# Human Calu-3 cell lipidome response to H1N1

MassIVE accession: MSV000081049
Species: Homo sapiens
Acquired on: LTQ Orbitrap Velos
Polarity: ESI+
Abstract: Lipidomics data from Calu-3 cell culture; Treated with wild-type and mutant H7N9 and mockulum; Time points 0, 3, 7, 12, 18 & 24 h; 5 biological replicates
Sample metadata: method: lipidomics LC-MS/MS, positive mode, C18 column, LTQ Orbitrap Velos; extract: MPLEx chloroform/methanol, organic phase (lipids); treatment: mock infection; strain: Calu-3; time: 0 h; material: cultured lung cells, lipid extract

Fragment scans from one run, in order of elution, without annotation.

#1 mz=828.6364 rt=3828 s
184.012,100; 687.715,46; 185.076,29; 511.784,12; 546.652,11; 589.642,10; 768.593,10; 769.619,9; 811.478,9; 819.173,9; 770.764,9; 695.770,7; 577.125,7; 588.659,6

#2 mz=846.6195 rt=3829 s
787.688,100; 748.672,26; 573.674,18; 530.956,10; 594.420,9; 593.373,7; 564.455,7; 560.628,6; 184.118,6; 632.783,6; 648.586,6; 663.712,6; 589.691,5; 828.958,5

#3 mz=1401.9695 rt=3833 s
1384.233,100; 1383.374,61; 1359.159,37; 797.637,34; 796.790,31; 824.170,29; 1108.191,29; 1269.817,27; 1341.301,27; 1370.890,25; 838.701,25; 906.771,25; 1243.962,24; 816.603,22

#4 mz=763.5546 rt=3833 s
184.073,100; 185.077,27; 186.077,11; 146.981,7

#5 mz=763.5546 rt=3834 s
640.595,100; 618.608,50; 666.460,31; 705.675,26; 641.597,26; 639.819,18; 667.826,18; 706.891,11; 746.446,10; 383.440,9; 668.487,9; 720.402,7; 617.587,7; 184.063,6

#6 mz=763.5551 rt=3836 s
184.004,100; 639.654,34; 665.503,29; 617.636,25; 185.025,15; 745.586,9; 186.057,6

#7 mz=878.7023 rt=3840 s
819.684,100; 695.713,22; 860.825,21; 820.763,17; 818.678,16; 184.044,12; 696.552,11; 848.622,7; 780.637,7; 869.802,6; 640.623,5; 801.754,5; 835.479,5; 761.712,5

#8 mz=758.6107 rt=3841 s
739.716,100; 184.018,54; 731.129,39; 671.756,37; 740.692,32; 600.581,27; 345.145,25; 635.787,24; 699.657,20; 573.541,19; 726.768,19; 482.375,13; 576.703,11; 715.957,11

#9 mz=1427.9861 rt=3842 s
851.566,100; 1410.312,46; 865.494,33; 1382.974,32; 1353.297,31; 852.536,30; 1409.151,29; 575.917,29; 1411.047,28; 1367.070,23; 877.602,23; 1334.389,21; 748.841,20; 866.535,19

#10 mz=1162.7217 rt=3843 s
1145.139,100; 1119.436,47; 639.686,44; 880.748,38; 838.885,35; 1153.348,35; 1022.605,34; 811.608,34; 1103.016,33; 845.079,31; 572.263,31; 822.706,27; 927.705,27; 538.256,26

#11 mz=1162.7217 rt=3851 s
1105.393,100; 1146.693,83; 1147.322,44; 538.247,43; 864.172,41; 1108.834,36; 554.388,35; 957.636,34; 1128.893,31; 426.439,31; 879.651,31; 576.259,31; 816.707,28; 686.294,28

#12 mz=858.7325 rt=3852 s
184.055,100; 815.712,75; 840.940,23; 798.875,17; 827.938,12; 543.994,12; 574.537,11; 546.305,11; 833.535,11; 771.779,11; 727.858,10; 812.982,10; 838.743,9; 695.927,8

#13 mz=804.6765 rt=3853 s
184.004,100; 184.976,29; 680.716,25; 186.037,11; 786.701,11; 593.581,9; 761.718,8; 663.743,8; 745.637,6; 619.766,4

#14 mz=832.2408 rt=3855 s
355.070,100; 221.084,42; 299.061,38; 149.045,33; 281.051,33; 285.010,23; 359.028,21; 415.036,20; 225.043,19; 341.018,17; 239.095,16; 400.985,10; 344.976,8; 429.088,6

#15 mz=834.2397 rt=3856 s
355.069,100; 357.067,68; 221.084,68; 149.044,65; 356.070,52; 299.061,51; 281.050,46; 225.042,33; 359.028,27; 285.009,27; 239.094,24; 415.034,19; 417.034,19; 341.017,17

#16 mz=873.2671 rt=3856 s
813.779,100; 814.752,85; 599.607,50; 184.050,43; 492.463,32; 688.784,25; 493.529,22; 786.345,18; 829.584,14; 464.458,12; 855.799,12; 775.717,11; 790.492,10; 796.820,8

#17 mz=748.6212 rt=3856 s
183.985,100; 730.728,9; 184.935,7; 729.702,7; 510.454,5; 688.368,5

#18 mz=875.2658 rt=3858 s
815.725,100; 816.700,44; 733.734,22; 831.722,18; 832.665,10; 856.823,9; 734.633,8; 601.683,7; 184.011,6; 692.696,5; 690.767,5; 464.311,4; 691.697,4

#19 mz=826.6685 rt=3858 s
184.014,100; 767.589,23; 766.806,5; 586.570,4

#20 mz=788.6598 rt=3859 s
183.987,100; 788.654,99; 462.270,31; 504.094,22; 760.794,14; 669.228,9; 643.703,9; 507.158,9; 619.684,7; 477.377,7; 690.490,7; 506.473,6; 665.615,6; 727.783,6

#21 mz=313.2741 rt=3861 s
257.273,100; 239.226,73; 109.070,22; 95.132,15; 221.279,12; 137.108,11; 81.040,10; 295.312,9; 125.100,9; 97.133,7

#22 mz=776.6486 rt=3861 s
184.017,100; 185.020,15; 591.678,12

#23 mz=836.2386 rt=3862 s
357.067,100; 149.045,70; 356.071,61; 355.070,53; 221.084,51; 301.060,37; 223.080,31; 358.069,31; 283.049,30; 299.061,29; 225.042,28; 281.051,26; 359.064,25; 287.007,24

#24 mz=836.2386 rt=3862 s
357.067,100; 776.674,59; 777.628,59; 355.005,42; 356.036,40; 358.031,31; 359.074,23; 283.030,22; 819.044,16; 280.959,16; 505.124,14; 431.176,14; 507.198,13; 506.089,12

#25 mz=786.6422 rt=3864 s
184.078,100; 392.341,43; 768.913,38; 364.341,10; 727.741,10; 395.433,9; 530.740,6; 503.454,5; 522.681,5; 753.137,4

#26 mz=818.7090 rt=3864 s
184.073,100; 185.076,23; 186.077,11

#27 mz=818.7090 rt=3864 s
183.978,100; 633.678,42; 759.551,29; 800.812,23; 185.066,22; 709.452,17; 185.996,17; 677.739,16

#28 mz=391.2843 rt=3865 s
179.196,100; 374.021,87; 263.262,85; 316.809,60; 149.012,51; 327.170,47; 251.063,46; 350.084,43; 349.337,37; 355.391,36; 331.208,36; 279.258,34; 345.166,32; 312.361,29

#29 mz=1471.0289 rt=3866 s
870.679,100; 869.739,95; 896.524,94; 897.562,84; 898.713,81; 852.625,78; 851.279,50; 871.628,49; 879.601,47; 853.571,42; 877.496,37; 872.547,37; 854.640,30; 716.540,20

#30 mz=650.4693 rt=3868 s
650.473,100; 443.310,18; 442.350,13; 444.318,10; 594.448,8; 593.451,5; 441.316,3; 386.266,2; 387.214,2; 349.211,1; 388.287,1

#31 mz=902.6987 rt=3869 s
843.661,100; 184.024,59; 842.657,36; 884.381,12; 492.543,9; 464.397,7; 520.579,6; 592.554,5; 885.720,5; 859.803,4

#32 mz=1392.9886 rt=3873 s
1375.063,100; 1274.849,62; 1375.853,57; 1374.189,45; 1332.292,42; 1330.019,38; 1360.887,35; 966.137,34; 871.132,33; 1337.242,31; 889.452,30; 1191.436,29; 822.781,29; 1108.071,29

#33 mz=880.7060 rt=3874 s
821.676,100; 184.024,54; 862.847,20; 798.435,14; 185.046,10; 697.700,10; 711.710,10; 820.595,8; 823.316,6; 837.572,6; 870.944,5; 739.993,4

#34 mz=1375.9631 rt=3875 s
1358.134,100; 1340.115,43; 712.486,36; 1341.061,33; 711.648,29; 962.633,27; 987.577,25; 1106.396,25; 1357.352,25; 1333.084,24; 1346.372,23; 1027.946,23; 1316.101,23; 531.302,22

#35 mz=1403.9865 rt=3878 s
756.531,100; 757.432,69; 755.375,67; 1386.210,47; 1385.220,29; 1329.709,17; 1274.829,15; 798.690,14; 841.627,14; 1105.704,12; 576.591,12; 1284.068,11; 1254.130,11; 1343.678,10

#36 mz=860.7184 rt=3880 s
801.680,100; 817.627,97; 773.630,79; 804.487,74; 843.633,56; 802.704,55; 184.119,34; 677.613,31; 711.275,30; 803.547,30; 492.393,22; 762.987,20; 531.557,20; 841.544,20

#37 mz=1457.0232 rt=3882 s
1439.052,100; 894.722,53; 1439.888,48; 1069.107,42; 1229.175,39; 880.707,38; 1434.320,37; 1111.161,35; 945.461,35; 950.224,31; 864.587,27; 1397.477,27; 824.996,26; 893.398,26

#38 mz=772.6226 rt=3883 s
772.625,100; 184.037,39; 713.589,12; 744.749,8; 756.474,7; 532.379,6; 745.809,4; 754.730,4; 509.699,3; 428.437,3; 578.046,3; 377.280,2

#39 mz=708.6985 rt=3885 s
693.348,100; 184.073,99; 495.267,57; 551.326,27; 185.076,20; 653.319,17; 146.982,12; 607.405,11; 152.976,10; 608.906,10; 214.197,9; 561.388,9; 188.849,8; 248.907,8

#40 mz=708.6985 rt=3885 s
691.607,100; 690.461,50; 582.533,40; 663.618,24; 563.591,18; 585.611,18; 693.430,18; 597.532,17; 581.510,16; 692.431,15; 672.584,15; 649.764,15; 611.624,14; 588.854,11

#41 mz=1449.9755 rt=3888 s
875.490,100; 849.478,88; 575.535,31; 601.549,31; 877.523,11; 847.499,10; 857.495,5; 831.522,4

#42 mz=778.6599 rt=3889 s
184.073,100; 185.077,24; 186.077,11; 125.000,5; 654.615,4

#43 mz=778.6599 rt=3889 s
654.686,100; 184.082,61; 185.002,22; 186.039,8; 760.782,6; 392.434,5

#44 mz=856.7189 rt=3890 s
184.009,100; 838.901,42; 704.654,16; 837.620,16; 687.758,12; 651.457,11; 439.380,9; 728.665,9; 659.476,8; 647.522,8; 849.531,8; 604.453,7; 592.631,7; 808.637,7

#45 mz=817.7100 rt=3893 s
184.088,100; 799.774,34; 449.324,15; 676.758,14; 758.648,14; 575.565,13; 185.056,13; 616.264,12; 685.456,12; 535.412,10; 719.561,9; 693.674,9; 801.307,8; 782.838,7

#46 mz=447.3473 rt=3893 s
289.102,100; 141.170,47; 307.179,32; 99.096,13; 429.483,10; 85.106,8; 387.322,6; 149.010,5

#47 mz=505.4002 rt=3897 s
487.551,100; 249.106,100; 449.416,93; 490.174,75; 325.284,45; 460.550,44; 282.207,42; 412.210,32; 500.132,27; 416.124,27; 108.056,17

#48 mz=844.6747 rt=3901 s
183.976,100; 816.783,38; 593.323,25; 826.800,21; 502.600,21; 825.971,10; 661.424,10; 607.189,9; 542.755,9; 785.687,7; 712.718,6; 505.019,6; 504.282,6; 720.670,6

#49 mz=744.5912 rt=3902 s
184.011,100; 603.553,34; 726.684,15; 504.379,7; 684.617,6; 725.726,5; 685.557,4

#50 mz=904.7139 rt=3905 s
904.714,100; 845.727,43; 665.543,11; 588.540,11; 494.346,11; 846.475,11; 894.516,11; 639.165,10; 777.883,10; 879.797,10; 520.617,9; 720.696,9; 875.844,9; 721.712,7

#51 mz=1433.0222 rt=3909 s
576.521,100; 883.792,96; 1415.376,87; 1414.286,87; 1375.394,77; 1303.449,77; 1176.963,75; 1183.048,73; 852.525,71; 843.521,67; 845.539,64; 1286.904,62; 885.516,60; 1123.230,55

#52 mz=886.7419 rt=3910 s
184.052,100; 827.702,72; 867.848,34; 868.988,26; 826.602,23; 799.602,16; 506.422,14; 492.552,13; 850.667,12; 842.366,12; 845.197,12; 843.773,11; 869.975,11; 811.889,11

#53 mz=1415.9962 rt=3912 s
1398.109,100; 1372.489,36; 1161.877,35; 1397.332,35; 1358.110,34; 805.690,31; 719.519,25; 1398.987,25; 851.709,24; 1328.080,23; 1406.402,23; 1355.612,22; 794.454,22; 1170.969,22

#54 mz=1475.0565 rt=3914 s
875.534,100; 601.633,66; 873.535,38; 900.734,36; 876.521,34; 872.688,26; 871.599,25; 874.582,23; 881.613,20; 899.600,18; 599.625,16; 898.630,13; 877.559,11; 849.776,10

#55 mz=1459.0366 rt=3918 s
1441.412,100; 1386.555,40; 1440.250,35; 858.546,33; 1276.019,29; 1338.735,29; 607.679,28; 994.858,28; 1379.736,26; 583.131,26; 1424.041,25; 1401.141,23; 885.610,23; 1437.987,20

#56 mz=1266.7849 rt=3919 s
1249.328,100; 1250.124,28; 838.239,26; 1259.640,23; 1006.636,21; 1240.329,21; 880.112,20; 1251.170,20; 528.384,19; 1207.696,17; 971.959,15; 846.518,15; 925.216,15; 1221.697,15

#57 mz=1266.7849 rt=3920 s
1248.234,100; 1248.961,76; 660.945,58; 1231.299,50; 1206.070,45; 1125.976,37; 908.518,30; 1190.682,30; 911.801,25; 464.289,24; 1138.122,23; 1079.308,23; 689.338,22; 1208.978,22

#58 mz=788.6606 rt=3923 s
184.023,100; 770.942,50; 496.475,26; 770.310,20; 524.498,14; 253.176,12; 306.108,11; 292.282,10; 674.573,7; 634.501,6; 758.913,5; 476.384,5; 605.874,5; 505.352,5

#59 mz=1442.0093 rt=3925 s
865.641,100; 852.599,87; 1398.596,71; 851.664,65; 1423.910,60; 735.699,59; 1423.280,59; 893.667,56; 783.194,51; 1278.116,50; 867.504,48; 839.534,46; 880.601,43; 849.630,43

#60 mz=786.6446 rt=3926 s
184.002,100; 768.870,41; 534.425,37; 503.182,26; 756.821,25; 392.482,22; 535.636,21; 504.366,19; 420.445,16; 474.315,16; 523.379,14; 729.060,14; 533.354,9; 727.586,9

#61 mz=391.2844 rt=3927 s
195.201,100; 377.038,46; 89.090,42; 228.165,39; 349.215,33; 172.999,33; 373.402,31; 279.299,30; 345.388,28; 315.195,27; 318.954,21; 176.953,19; 258.144,14; 111.133,14

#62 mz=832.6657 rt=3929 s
691.744,100; 690.737,13; 184.017,12; 689.762,7

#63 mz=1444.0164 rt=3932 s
1425.718,100; 866.508,89; 867.509,87; 576.553,60; 819.857,55; 868.736,46; 839.505,44; 895.692,42; 1161.756,41; 849.838,39; 1383.388,36; 603.718,32; 879.499,30; 622.182,30

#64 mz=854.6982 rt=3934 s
184.005,100; 811.782,58; 795.740,32; 713.556,21; 810.898,13; 731.592,11; 794.911,7; 525.344,6; 590.545,6; 837.696,6; 836.909,5; 428.507,5; 796.849,5

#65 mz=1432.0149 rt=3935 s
1240.326,100; 1414.501,75; 821.839,71; 1188.324,71; 1319.083,65; 857.507,58; 853.858,57; 1149.630,54; 1354.011,46; 1413.612,46; 828.561,44; 1291.781,43; 1338.034,42; 1334.498,41

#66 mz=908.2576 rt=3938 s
355.069,100; 149.045,95; 221.084,90; 359.028,73; 357.067,63; 225.043,62; 341.017,61; 184.073,58; 299.061,53; 356.070,48; 285.009,43; 361.025,42; 281.050,41; 360.028,40

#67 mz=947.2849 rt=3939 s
928.832,100; 676.931,36; 900.989,35; 815.938,33; 888.987,31; 464.441,29; 859.761,29; 619.324,29; 801.823,27; 634.621,27; 664.550,26; 510.309,24; 385.975,24; 689.068,24

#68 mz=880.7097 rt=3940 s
821.712,100; 184.063,44; 863.537,35; 757.676,27; 820.434,19; 779.320,16; 523.691,16; 695.682,14; 837.836,13; 578.852,12; 739.844,12; 533.434,11; 862.683,11; 717.894,11

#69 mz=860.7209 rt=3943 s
802.563,100; 578.103,92; 843.673,72; 537.548,67; 817.901,62; 756.853,52; 535.983,49; 184.078,46; 572.194,43; 805.717,43; 818.775,40; 822.362,38; 636.542,35; 763.692,35

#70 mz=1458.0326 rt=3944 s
1398.227,100; 1405.349,99; 852.693,99; 880.586,84; 577.483,82; 879.604,70; 646.528,69; 1399.338,68; 1317.430,67; 853.598,66; 877.574,66; 1421.417,63; 851.705,63; 797.555,61

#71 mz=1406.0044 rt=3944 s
1388.335,100; 1387.400,78; 1353.733,56; 1222.052,48; 1344.097,45; 423.721,43; 801.640,43; 1378.330,41; 1389.476,41; 1135.131,39; 796.555,38; 1398.584,36; 845.471,34; 721.609,32

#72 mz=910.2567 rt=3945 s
184.073,100; 149.045,20; 221.084,13; 225.043,12; 361.024,12; 285.010,10; 299.062,10; 151.042,8; 343.015,8; 223.080,7; 287.005,7; 281.052,6; 360.028,6; 342.018,6

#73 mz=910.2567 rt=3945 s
850.661,100; 851.661,51; 431.147,44; 824.890,31; 432.138,28; 891.994,27; 430.210,23; 892.929,23; 343.058,20; 433.167,19; 355.070,18; 429.160,16; 357.152,15; 184.034,13

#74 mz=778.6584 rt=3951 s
183.983,100; 654.702,32; 184.988,25; 186.108,10; 760.669,6

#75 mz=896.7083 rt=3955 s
853.568,100; 879.023,81; 184.047,70; 492.679,58; 641.308,49; 662.622,48; 601.578,46; 297.002,34; 851.172,33; 840.847,31; 565.580,29; 511.368,25; 570.476,23; 837.510,23

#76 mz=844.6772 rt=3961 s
184.134,100; 593.497,31; 678.945,17; 827.253,12; 185.099,10; 787.030,9; 503.013,9; 818.926,9; 785.648,9; 604.694,7; 633.403,7; 605.745,7; 587.859,7; 378.439,6

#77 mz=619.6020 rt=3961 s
363.355,100; 345.302,58; 601.622,12; 281.328,11; 391.422,8; 263.254,6; 261.203,6; 247.207,5; 155.083,5; 207.215,5; 321.386,5; 291.287,5; 137.081,5; 297.134,4

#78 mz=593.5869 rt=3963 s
593.582,100; 337.291,39; 281.277,32; 319.335,23; 309.367,19; 297.354,17; 239.229,16; 197.142,15; 575.548,14; 327.360,13; 211.103,11; 155.143,11; 169.128,10; 399.079,9

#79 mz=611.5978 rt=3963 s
611.604,100; 594.576,46; 593.597,15; 604.121,12; 505.128,8; 315.226,7; 421.187,7; 500.180,6; 555.526,6; 443.230,6; 356.203,5; 471.870,5; 527.557,5; 425.386,4

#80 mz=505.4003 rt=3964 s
487.425,100; 445.343,41; 488.306,32; 283.013,16; 446.279,10; 447.540,10; 464.468,10; 469.570,9; 207.151,9; 463.351,9; 161.085,8; 471.226,8; 496.950,8; 461.505,6

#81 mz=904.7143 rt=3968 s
184.063,100; 845.635,51; 886.578,31; 887.662,24; 492.222,18; 520.585,18; 592.620,14; 630.747,14; 855.938,11; 748.645,10; 645.858,9; 763.755,9; 861.881,9; 819.081,8

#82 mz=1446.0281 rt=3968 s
871.526,100; 897.550,49; 869.001,39; 867.462,38; 1428.525,37; 1416.176,35; 853.683,33; 549.541,33; 845.606,25; 1315.232,25; 1385.909,24; 843.587,21; 522.582,21; 1358.169,20

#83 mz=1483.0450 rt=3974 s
879.515,100; 878.461,65; 880.583,58; 877.537,49; 881.620,41; 603.601,32; 876.675,31; 875.682,29; 605.686,22; 893.565,18; 604.582,17; 602.490,15; 1464.375,13; 1465.188,12

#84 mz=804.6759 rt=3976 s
183.983,100; 185.021,30; 186.081,11

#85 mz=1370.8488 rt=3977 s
1353.768,100; 1284.705,50; 1283.532,42; 957.889,37; 1336.083,29; 1104.505,28; 795.630,28; 1294.589,27; 1258.974,26; 1038.174,26; 1324.656,26; 1217.896,26; 763.486,25; 1046.754,24

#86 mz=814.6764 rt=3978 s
786.299,100; 184.178,89; 758.607,72; 786.949,50; 668.801,46; 531.147,39; 448.056,39; 751.603,38; 616.697,37; 755.574,37; 558.379,37; 796.783,36; 363.372,31; 797.702,31

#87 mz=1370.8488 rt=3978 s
1352.101,100; 1283.883,93; 1353.073,74; 1354.235,51; 1310.395,50; 760.664,40; 825.778,31; 1035.147,26; 1281.733,25; 1320.743,24; 1335.018,23; 821.535,23; 809.476,22; 489.570,21

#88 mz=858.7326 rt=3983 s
184.047,100; 602.541,54; 840.897,45; 829.865,27; 799.851,16; 841.681,14; 583.739,13; 664.353,13; 698.696,13; 798.853,12; 475.895,12; 801.212,12; 594.362,10; 842.754,9

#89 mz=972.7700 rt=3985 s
954.218,100; 955.029,40; 635.942,14; 930.122,12; 943.674,12; 950.917,12; 917.616,11; 945.938,11; 576.635,10; 942.419,10; 464.485,10; 960.387,9; 956.294,9; 425.456,9

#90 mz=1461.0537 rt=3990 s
1376.237,100; 854.633,84; 1443.574,70; 1385.038,68; 1203.324,60; 774.808,57; 1429.152,56; 1274.226,49; 858.545,47; 1386.161,46; 1199.576,43; 885.528,43; 1382.924,36; 1023.692,35

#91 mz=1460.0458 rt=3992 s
1441.656,100; 871.549,96; 879.620,81; 849.700,69; 885.514,50; 899.654,43; 1361.379,40; 603.420,36; 1442.594,35; 1172.575,34; 853.589,34; 1177.950,33; 876.219,29; 604.609,28
